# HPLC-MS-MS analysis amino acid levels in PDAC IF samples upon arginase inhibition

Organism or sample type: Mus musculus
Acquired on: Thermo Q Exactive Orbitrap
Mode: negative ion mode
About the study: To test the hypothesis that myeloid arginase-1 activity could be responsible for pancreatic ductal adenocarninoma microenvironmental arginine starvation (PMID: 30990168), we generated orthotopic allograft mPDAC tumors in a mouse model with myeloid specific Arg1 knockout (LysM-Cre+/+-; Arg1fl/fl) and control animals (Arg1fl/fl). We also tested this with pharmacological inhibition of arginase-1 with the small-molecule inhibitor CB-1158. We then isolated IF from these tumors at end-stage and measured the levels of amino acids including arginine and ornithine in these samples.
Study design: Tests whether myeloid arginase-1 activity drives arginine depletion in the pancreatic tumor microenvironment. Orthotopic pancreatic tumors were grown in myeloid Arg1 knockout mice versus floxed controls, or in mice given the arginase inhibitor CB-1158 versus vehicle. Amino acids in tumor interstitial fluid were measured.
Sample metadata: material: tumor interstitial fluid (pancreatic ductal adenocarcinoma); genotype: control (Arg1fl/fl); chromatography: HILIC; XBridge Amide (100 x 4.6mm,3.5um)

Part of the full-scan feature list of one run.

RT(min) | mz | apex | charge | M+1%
7.59 | 88.634 | 2.5e5 | - | -
7.59 | 201.039 | 1.6e5 | - | -
7.59 | 131.084 | 1.4e5 | - | -
7.59 | 176.057 | 1.3e5 | - | -
7.59 | 212.090 | 1.3e5 | - | -
7.59 | 136.107 | 1.1e5 | - | -
7.59 | 219.015 | 1.1e5 | - | -
7.59 | 228.064 | 9.8e4 | - | -
7.59 | 119.947 | 8.5e4 | - | -
7.59 | 230.998 | 7.3e4 | - | -
7.59 | 122.033 | 7.0e4 | - | -
7.59 | 189.000 | 4.6e4 | - | -
7.61 | 214.996 | 2.5e5 | - | -
7.61 | 217.083 | 1.8e5 | - | -
7.61 | 223.997 | 1.2e5 | - | -
7.61 | 88.979 | 6.8e4 | - | -
7.61 | 227.067 | 5.6e4 | - | -
7.61 | 383.047 | 4.6e4 | - | -
7.63 | 89.034 | 5.4e5 | - | -
7.63 | 310.115 | 1.8e5 | - | -
7.63 | 285.094 | 1.5e5 | - | -
7.63 | 94.991 | 8.9e4 | - | -
7.63 | 124.988 | 8.0e4 | - | -
7.63 | 241.031 | 4.7e4 | - | -
7.63 | 280.236 | 4.2e4 | - | -
7.66 | 243.062 | 6.8e5 | - | -
7.66 | 165.077 | 5.8e5 | - | -
7.66 | 89.049 | 4.0e5 | - | -
7.66 | 281.051 | 2.4e5 | - | -
7.66 | 222.098 | 2.3e5 | - | -
7.66 | 283.078 | 2.3e5 | - | -
7.66 | 203.051 | 2.2e5 | - | -
7.66 | 282.085 | 1.9e5 | - | -
7.66 | 220.083 | 1.6e5 | - | -
7.66 | 147.066 | 1.4e5 | - | -
7.66 | 192.034 | 1.1e5 | - | -
7.66 | 212.016 | 1.0e5 | - | -
7.66 | 206.002 | 9.8e4 | - | -
7.66 | 144.973 | 8.6e4 | - | -
7.66 | 227.990 | 7.8e4 | - | -
7.66 | 221.976 | 7.2e4 | - | -
7.66 | 130.059 | 7.2e4 | - | -
7.66 | 216.031 | 6.5e4 | - | -
7.66 | 136.991 | 5.1e4 | - | -
7.66 | 116.935 | 4.1e4 | - | -
7.66 | 253.031 | 4.0e4 | - | -
7.66 | 84.009 | 3.9e4 | - | -
7.68 | 201.054 | 7.1e5 | - | -
7.68 | 87.045 | 6.1e5 | - | -
7.68 | 190.036 | 4.2e5 | - | -
7.68 | 185.022 | 3.8e5 | - | -
7.68 | 236.061 | 3.0e5 | - | -
7.68 | 328.074 | 2.7e5 | - | -
7.68 | 375.148 | 2.6e5 | - | -
7.68 | 252.035 | 2.6e5 | - | -
7.68 | 230.047 | 2.5e5 | - | -
7.68 | 241.093 | 2.4e5 | - | -
7.68 | 130.015 | 2.4e5 | - | -
7.68 | 246.021 | 2.4e5 | - | -
7.68 | 300.112 | 2.3e5 | - | -
7.68 | 306.126 | 2.3e5 | - | -
7.68 | 267.036 | 2.2e5 | - | -
7.68 | 346.085 | 2.1e5 | - | -
7.68 | 311.062 | 1.8e5 | - | -
7.68 | 144.002 | 1.8e5 | - | -
7.68 | 322.061 | 1.7e5 | - | -
7.68 | 303.233 | 1.7e5 | - | -
7.68 | 340.071 | 1.6e5 | - | -
7.68 | 367.137 | 1.6e5 | - | -
7.68 | 227.077 | 1.5e5 | - | -
7.68 | 100.040 | 1.4e5 | - | -
7.68 | 236.005 | 1.3e5 | - | -
7.68 | 197.067 | 1.2e5 | - | -
7.68 | 249.025 | 1.2e5 | - | -
7.68 | 137.024 | 1.2e5 | - | -
7.68 | 296.099 | 1.1e5 | - | -
7.68 | 155.057 | 1.1e5 | - | -
7.68 | 222.045 | 1.1e5 | - | -
7.68 | 312.130 | 1.0e5 | - | -
7.68 | 188.020 | 1.0e5 | - | -
7.68 | 255.109 | 9.4e4 | - | -
7.68 | 298.114 | 8.9e4 | - | -
7.68 | 105.051 | 8.8e4 | - | -
7.68 | 238.019 | 7.6e4 | - | -
7.68 | 250.045 | 7.5e4 | - | -
7.68 | 293.052 | 7.0e4 | - | -
7.68 | 232.005 | 6.8e4 | - | -
7.68 | 214.013 | 6.4e4 | - | -
7.68 | 282.252 | 5.8e4 | - | -
7.68 | 206.997 | 5.7e4 | - | -
7.68 | 282.045 | 4.8e4 | - | -
7.70 | 211.082 | 3.1e5 | - | -
7.70 | 132.946 | 2.6e5 | - | -
7.70 | 211.001 | 2.5e5 | - | -
7.70 | 144.030 | 1.5e5 | - | -
7.70 | 125.900 | 1.4e5 | - | -
7.70 | 153.060 | 1.3e5 | - | -
7.70 | 192.959 | 1.2e5 | - | -
7.70 | 249.079 | 9.9e4 | - | -
7.70 | 144.045 | 9.0e4 | - | -
7.70 | 184.020 | 8.7e4 | - | -
7.70 | 245.007 | 7.0e4 | - | -
7.70 | 314.980 | 4.0e4 | - | -
7.70 | 188.005 | 4.0e4 | - | -
7.73 | 159.011 | 2.7e5 | - | -
7.73 | 172.030 | 2.3e5 | - | -
7.73 | 102.056 | 1.9e5 | - | -
7.73 | 145.062 | 1.6e5 | - | -
7.73 | 154.046 | 1.1e5 | - | -
7.73 | 132.967 | 6.3e4 | - | -
7.73 | 121.039 | 5.0e4 | - | -
7.73 | 75.026 | 4.6e4 | - | -
7.75 | 152.048 | 3.6e5 | - | -
7.75 | 162.077 | 2.2e5 | - | -
7.75 | 158.014 | 8.2e4 | - | -
7.75 | 69.009 | 5.9e4 | - | -
7.75 | 128.074 | 5.3e4 | - | -
7.75 | 199.073 | 5.3e4 | - | -
7.75 | 158.995 | 4.5e4 | - | -
7.78 | 116.972 | 4.6e5 | - | -
7.78 | 133.052 | 4.4e5 | - | -
7.78 | 280.104 | 3.6e5 | - | -
7.78 | 128.030 | 2.5e5 | - | -
7.78 | 338.073 | 2.1e5 | - | -
7.78 | 88.635 | 1.5e5 | - | -
7.78 | 134.944 | 1.0e5 | - | -
7.78 | 104.035 | 9.8e4 | - | -
7.78 | 128.029 | 9.1e4 | - | -
7.78 | 127.897 | 6.4e4 | - | -
7.78 | 206.103 | 6.1e4 | - | -
7.78 | 238.994 | 5.9e4 | - | -
7.78 | 88.013 | 5.6e4 | - | -
7.78 | 234.976 | 5.3e4 | - | -
7.78 | 209.004 | 4.3e4 | - | -
7.78 | 228.049 | 3.5e4 | - | -
7.80 | 349.125 | 2.1e5 | - | -
7.80 | 98.025 | 2.0e5 | - | -
7.80 | 89.418 | 1.8e5 | - | -
7.80 | 351.141 | 1.6e5 | - | -
7.80 | 319.079 | 1.5e5 | - | -
7.80 | 118.970 | 1.5e5 | - | -
7.80 | 223.020 | 1.3e5 | - | -
7.80 | 126.020 | 1.0e5 | - | -
7.80 | 185.994 | 8.5e4 | - | -
7.80 | 167.878 | 7.2e4 | - | -
7.80 | 169.878 | 6.2e4 | - | -
7.80 | 299.006 | 5.7e4 | - | -
7.80 | 125.024 | 4.1e4 | - | -
7.80 | 62.021 | 3.6e4 | - | -
7.82 | 187.072 | 3.9e5 | - | -
7.82 | 158.989 | 3.8e5 | - | -
7.82 | 129.032 | 1.9e5 | - | -
7.82 | 210.038 | 1.9e5 | - | -
7.82 | 189.040 | 1.6e5 | - | -
7.82 | 257.078 | 1.6e5 | - | -
7.82 | 158.119 | 1.5e5 | - | -
7.82 | 164.012 | 1.3e5 | - | -
7.82 | 202.109 | 1.2e5 | - | -
7.82 | 127.051 | 1.2e5 | - | -
7.82 | 262.130 | 8.9e4 | - | -
7.82 | 201.968 | 8.1e4 | - | -
7.82 | 307.173 | 7.4e4 | - | -
7.82 | 133.046 | 6.6e4 | - | -
7.82 | 218.067 | 6.5e4 | - | -
7.82 | 84.046 | 6.2e4 | - | -
7.84 | 288.071 | 1.9e5 | - | -
7.84 | 272.097 | 1.4e5 | - | -
7.84 | 278.044 | 1.2e5 | - | -
7.84 | 262.069 | 9.9e4 | - | -
7.84 | 264.027 | 9.3e4 | - | -
7.84 | 156.001 | 8.1e4 | - | -
7.84 | 145.087 | 5.1e4 | - | -
7.84 | 139.051 | 5.1e4 | - | -
7.84 | 126.056 | 4.5e4 | - | -
7.87 | 89.002 | 7.6e5 | - | -
7.87 | 89.048 | 5.9e5 | - | -
7.87 | 208.119 | 3.9e5 | - | -
7.87 | 263.041 | 3.1e5 | - | -
7.87 | 365.121 | 2.2e5 | - | -
7.87 | 201.026 | 1.5e5 | - | -
7.87 | 266.070 | 1.2e5 | - | -
7.87 | 326.110 | 1.1e5 | - | -
7.87 | 252.145 | 8.7e4 | - | -
7.87 | 172.958 | 8.3e4 | - | -
7.87 | 353.215 | 7.7e4 | - | -
7.87 | 128.051 | 6.7e4 | - | -
7.87 | 286.082 | 6.1e4 | - | -
7.87 | 157.025 | 5.3e4 | - | -
7.89 | 272.054 | 7.4e5 | - | -
7.89 | 281.051 | 6.2e5 | 1 | 9
7.89 | 189.091 | 5.1e5 | - | -
7.89 | 119.017 | 4.2e5 | - | -
7.89 | 308.099 | 4.0e5 | - | -
7.89 | 198.075 | 2.9e5 | - | -
7.89 | 269.088 | 2.4e5 | - | -
7.89 | 214.049 | 2.0e5 | - | -
7.89 | 236.078 | 2.0e5 | - | -
7.89 | 227.059 | 1.9e5 | - | -
7.89 | 280.068 | 1.4e5 | - | -
7.89 | 198.090 | 1.3e5 | - | -
7.89 | 204.088 | 1.3e5 | - | -
7.89 | 116.057 | 1.1e5 | - | -
7.89 | 161.009 | 1.0e5 | - | -
7.89 | 128.075 | 9.4e4 | - | -
7.89 | 220.063 | 8.9e4 | - | -
7.89 | 216.036 | 8.0e4 | - | -
7.89 | 116.085 | 5.6e4 | - | -
7.89 | 185.082 | 5.0e4 | - | -
7.89 | 138.988 | 4.5e4 | - | -
7.92 | 187.098 | 6.0e5 | 1 | 10
7.92 | 79.957 | 6.0e5 | - | -
7.92 | 352.122 | 3.7e5 | - | -
7.92 | 361.093 | 3.5e5 | - | -
7.92 | 217.030 | 3.1e5 | - | -
7.92 | 89.200 | 2.5e5 | - | -
7.92 | 274.051 | 2.4e5 | - | -
7.92 | 217.108 | 2.4e5 | - | -
7.92 | 181.966 | 2.2e5 | - | -
7.92 | 117.069 | 2.1e5 | - | -
7.92 | 197.940 | 2.1e5 | - | -
7.92 | 148.991 | 5.2e4 | - | -
7.92 | 193.024 | 5.1e4 | - | -
7.94 | 88.849 | 2.3e5 | - | -
7.94 | 124.652 | 1.3e5 | - | -
7.94 | 196.073 | 1.0e5 | - | -
7.94 | 304.034 | 8.5e4 | - | -
7.97 | 89.002 | 6.5e5 | - | -
7.97 | 116.076 | 3.1e5 | - | -
7.97 | 173.057 | 1.9e5 | - | -
7.97 | 122.081 | 1.8e5 | - | -
7.97 | 163.025 | 1.7e5 | - | -
7.97 | 116.038 | 1.6e5 | - | -
7.97 | 281.997 | 1.5e5 | - | -
7.97 | 166.029 | 1.1e5 | - | -
7.97 | 191.995 | 1.1e5 | - | -
7.97 | 120.079 | 9.9e4 | - | -
7.99 | 124.152 | 5.9e5 | - | -
7.99 | 81.953 | 1.1e5 | - | -
7.99 | 128.006 | 9.1e4 | - | -
7.99 | 79.955 | 9.0e4 | - | -
7.99 | 132.030 | 7.5e4 | - | -
7.99 | 63.962 | 7.0e4 | - | -
7.99 | 80.965 | 6.4e4 | - | -
8.01 | 124.297 | 2.2e5 | - | -
8.01 | 134.028 | 1.6e5 | - | -
8.01 | 254.034 | 1.1e5 | - | -
8.01 | 251.995 | 6.0e4 | - | -
8.04 | 131.046 | 5.9e5 | - | -
8.04 | 334.082 | 3.7e5 | - | -
8.04 | 374.037 | 3.5e5 | - | -
8.04 | 499.051 | 3.0e5 | - | -
8.04 | 181.029 | 2.1e5 | - | -
8.04 | 253.093 | 2.1e5 | - | -
8.04 | 250.020 | 2.1e5 | - | -
8.04 | 106.981 | 2.0e5 | - | -
8.04 | 171.066 | 1.3e5 | - | -
8.04 | 112.023 | 1.0e5 | - | -
8.04 | 273.000 | 8.2e4 | - | -
8.04 | 411.994 | 7.8e4 | - | -
8.04 | 157.087 | 7.5e4 | - | -
8.04 | 299.098 | 6.9e4 | - | -
8.04 | 62.257 | 6.3e4 | - | -
8.04 | 346.991 | 5.7e4 | - | -
8.06 | 89.047 | 6.4e5 | - | -
8.06 | 71.014 | 6.0e5 | - | -
8.06 | 124.295 | 4.7e5 | - | -
8.06 | 123.719 | 4.3e5 | - | -
8.06 | 297.046 | 2.8e5 | - | -
8.06 | 173.082 | 2.8e5 | - | -
8.06 | 124.654 | 2.8e5 | - | -
8.06 | 123.365 | 2.6e5 | - | -
8.06 | 174.041 | 2.4e5 | - | -
8.06 | 287.128 | 2.3e5 | - | -
8.06 | 287.098 | 1.5e5 | - | -
8.06 | 193.072 | 1.5e5 | - | -
8.06 | 89.418 | 1.2e5 | - | -
8.06 | 319.048 | 1.2e5 | - | -
8.06 | 396.019 | 5.2e4 | - | -
8.08 | 206.010 | 7.5e5 | - | -
8.08 | 221.984 | 6.2e5 | - | -
8.08 | 123.969 | 6.1e5 | - | -
8.08 | 298.024 | 3.5e5 | - | -
8.08 | 119.976 | 3.3e5 | - | -
8.08 | 123.367 | 1.4e5 | - | -
8.08 | 288.975 | 1.4e5 | - | -
8.08 | 279.036 | 1.2e5 | - | -
8.08 | 259.130 | 1.1e5 | - | -
8.08 | 365.090 | 8.5e4 | - | -
8.08 | 345.104 | 5.7e4 | - | -
8.08 | 159.103 | 5.3e4 | - | -
8.08 | 182.032 | 5.3e4 | - | -
8.08 | 61.020 | 4.3e4 | - | -
8.11 | 226.012 | 6.9e5 | - | -
8.11 | 281.051 | 6.4e5 | 1 | 14
8.11 | 317.109 | 3.7e5 | - | -
8.11 | 209.067 | 2.6e5 | - | -
8.11 | 325.095 | 2.5e5 | - | -
8.11 | 370.058 | 1.5e5 | - | -
8.11 | 132.868 | 1.1e5 | - | -
8.11 | 124.653 | 1.1e5 | - | -
8.11 | 371.137 | 7.1e4 | - | -
8.11 | 172.025 | 6.2e4 | - | -
8.13 | 159.030 | 5.9e5 | - | -
8.13 | 128.072 | 3.8e5 | - | -
8.13 | 263.041 | 3.6e5 | - | -
8.13 | 228.009 | 2.1e5 | - | -
8.13 | 115.053 | 1.5e5 | - | -
8.13 | 92.928 | 1.2e5 | - | -
8.13 | 124.988 | 5.6e4 | - | -
8.13 | 269.212 | 5.1e4 | - | -
8.16 | 367.052 | 6.0e5 | 1 | 14
8.16 | 351.057 | 5.4e5 | - | -
8.16 | 309.046 | 4.3e5 | - | -
8.16 | 211.001 | 3.3e5 | - | -
8.16 | 119.067 | 2.8e5 | - | -
8.16 | 212.033 | 1.6e5 | - | -
8.16 | 196.059 | 1.5e5 | - | -
8.16 | 293.052 | 1.5e5 | - | -
8.16 | 421.076 | 1.3e5 | - | -
8.16 | 219.015 | 1.1e5 | - | -
8.16 | 212.999 | 8.2e4 | - | -
8.16 | 175.268 | 7.4e4 | - | -
8.16 | 189.004 | 7.0e4 | - | -
8.16 | 290.088 | 6.3e4 | - | -
8.16 | 138.020 | 5.0e4 | - | -
8.16 | 144.973 | 4.3e4 | - | -
8.18 | 233.030 | 7.6e5 | 1 | 10
8.18 | 123.902 | 5.9e5 | - | -
8.18 | 174.017 | 5.3e5 | - | -
8.18 | 112.988 | 4.9e5 | - | -
8.18 | 190.036 | 4.3e5 | - | -
8.18 | 254.015 | 3.6e5 | - | -
8.18 | 271.103 | 3.5e5 | - | -
8.18 | 383.047 | 3.0e5 | - | -
8.18 | 125.900 | 2.3e5 | - | -
8.18 | 114.936 | 2.2e5 | - | -
8.18 | 159.066 | 1.9e5 | - | -
8.18 | 116.935 | 1.4e5 | - | -
8.18 | 203.083 | 1.3e5 | - | -
8.18 | 305.052 | 1.3e5 | - | -
8.18 | 337.078 | 1.0e5 | - | -
8.18 | 365.037 | 1.0e5 | - | -
8.18 | 197.940 | 1.0e5 | - | -
8.18 | 244.067 | 7.0e4 | - | -
8.18 | 437.071 | 6.2e4 | - | -
8.18 | 363.074 | 6.2e4 | - | -
8.20 | 315.093 | 5.3e5 | - | -
8.20 | 321.046 | 5.2e5 | - | -
8.20 | 294.119 | 4.5e5 | - | -
8.20 | 292.036 | 3.8e5 | - | -
8.20 | 241.093 | 3.6e5 | - | -
8.20 | 353.073 | 3.1e5 | - | -
8.20 | 114.052 | 2.6e5 | - | -
8.20 | 369.121 | 2.6e5 | - | -
8.20 | 323.080 | 1.1e5 | - | -
8.20 | 300.133 | 1.1e5 | - | -
8.20 | 110.025 | 9.8e4 | - | -
8.20 | 224.023 | 8.9e4 | - | -
8.20 | 127.897 | 7.7e4 | - | -
8.20 | 144.030 | 6.3e4 | - | -
8.20 | 218.006 | 5.2e4 | - | -
8.23 | 204.033 | 9.9e4 | - | -
8.23 | 87.045 | 9.5e4 | - | -
8.23 | 92.048 | 6.3e4 | - | -
8.23 | 156.053 | 6.1e4 | - | -
8.25 | 169.008 | 2.4e5 | - | -
8.25 | 98.007 | 2.1e5 | - | -
8.25 | 353.097 | 2.0e5 | - | -
8.25 | 364.092 | 1.1e5 | - | -
8.25 | 156.912 | 1.1e5 | - | -
8.25 | 88.634 | 9.5e4 | - | -
8.25 | 282.119 | 6.7e4 | - | -
8.25 | 255.072 | 6.1e4 | - | -
8.25 | 222.111 | 6.0e4 | - | -
8.25 | 217.012 | 5.1e4 | - | -
8.25 | 311.099 | 4.7e4 | - | -
8.25 | 187.061 | 4.2e4 | - | -
8.27 | 275.054 | 5.5e5 | 1 | 10
8.27 | 408.145 | 3.9e5 | - | -
8.27 | 168.019 | 3.5e5 | - | -
8.27 | 371.083 | 3.3e5 | 1 | 17
8.27 | 309.083 | 3.2e5 | 1 | 33
8.27 | 264.058 | 2.4e5 | - | -
8.27 | 132.946 | 2.2e5 | - | -
8.27 | 83.014 | 2.2e5 | - | -
8.27 | 99.045 | 2.1e5 | - | -
8.27 | 341.109 | 2.0e5 | - | -
8.27 | 359.048 | 1.7e5 | - | -
8.27 | 396.110 | 1.5e5 | - | -
8.27 | 222.062 | 1.4e5 | - | -
8.27 | 172.958 | 1.2e5 | - | -
8.27 | 296.135 | 1.0e5 | - | -
8.27 | 97.029 | 9.6e4 | - | -
8.27 | 205.053 | 8.1e4 | - | -
8.27 | 126.056 | 7.4e4 | - | -
8.27 | 173.046 | 7.3e4 | - | -
8.27 | 171.103 | 7.2e4 | - | -
8.27 | 127.999 | 7.1e4 | - | -
8.27 | 283.104 | 6.9e4 | - | -
8.27 | 277.033 | 6.6e4 | - | -
